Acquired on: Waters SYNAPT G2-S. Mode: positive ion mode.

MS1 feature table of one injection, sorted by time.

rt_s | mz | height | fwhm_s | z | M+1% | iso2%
369 | 766.252 | 7.5e2 | 5 | - | - | -
369 | 610.166 | 6.6e2 | 6 | - | - | -
369 | 515.226 | 5.5e2 | 5 | - | - | -
370 | 1129.304 | 5.4e2 | 5 | - | - | -
371 | 338.137 | 6.8e2 | 7 | - | - | -
371 | 163.039 | 8.9e2 | 6 | - | - | -
371 | 414.159 | 5.5e2 | 19 | - | - | -
371 | 612.168 | 5.4e2 | 12 | - | - | -
371 | 687.199 | 4.9e2 | 4 | - | - | -
373 | 352.208 | 7.4e2 | 12 | - | - | -
374 | 909.252 | 7.1e2 | 5 | - | - | -
374 | 527.885 | 6.3e2 | 4 | - | - | -
374 | 483.250 | 5.7e2 | 3 | - | - | -
374 | 243.130 | 5.2e2 | 28 | - | - | -
374 | 548.906 | 5.5e2 | 11 | - | - | -
374 | 222.108 | 5.1e2 | 14 | - | - | -
375 | 534.874 | 1.0e3 | 6 | 1 | 34 | -
375 | 335.336 | 6.8e2 | 36 | - | - | -
375 | 418.163 | 5.7e2 | 18 | - | - | -
376 | 762.200 | 6.9e2 | 8 | - | - | -
376 | 439.210 | 5.2e2 | 15 | - | - | -
379 | 530.885 | 6.2e2 | 6 | - | - | -
379 | 361.136 | 5.0e2 | 12 | - | - | -
381 | 74.095 | 7.4e2 | 30 | - | - | -
382 | 285.329 | 7.7e2 | 13 | - | - | -
384 | 124.022 | 6.9e2 | 23 | - | - | -
384 | 1128.305 | 6.8e2 | 5 | - | - | -
384 | 554.283 | 6.0e2 | 9 | - | - | -
384 | 365.138 | 5.8e2 | 12 | - | - | -
384 | 248.089 | 5.1e2 | 11 | - | - | -
384 | 465.216 | 6.5e2 | 6 | - | - | -
384 | 762.203 | 6.3e2 | 29 | - | - | -
385 | 306.297 | 8.0e2 | 4 | - | - | -
385 | 395.180 | 6.0e2 | 8 | - | - | -
386 | 1057.268 | 1.0e3 | 15 | - | - | -
386 | 347.307 | 7.2e2 | 6 | - | - | -
386 | 252.118 | 5.6e2 | 8 | - | - | -
386 | 837.218 | 5.1e2 | 18 | - | - | -
388 | 768.234 | 7.6e2 | 11 | - | - | -
389 | 570.906 | 7.2e2 | 8 | - | - | -
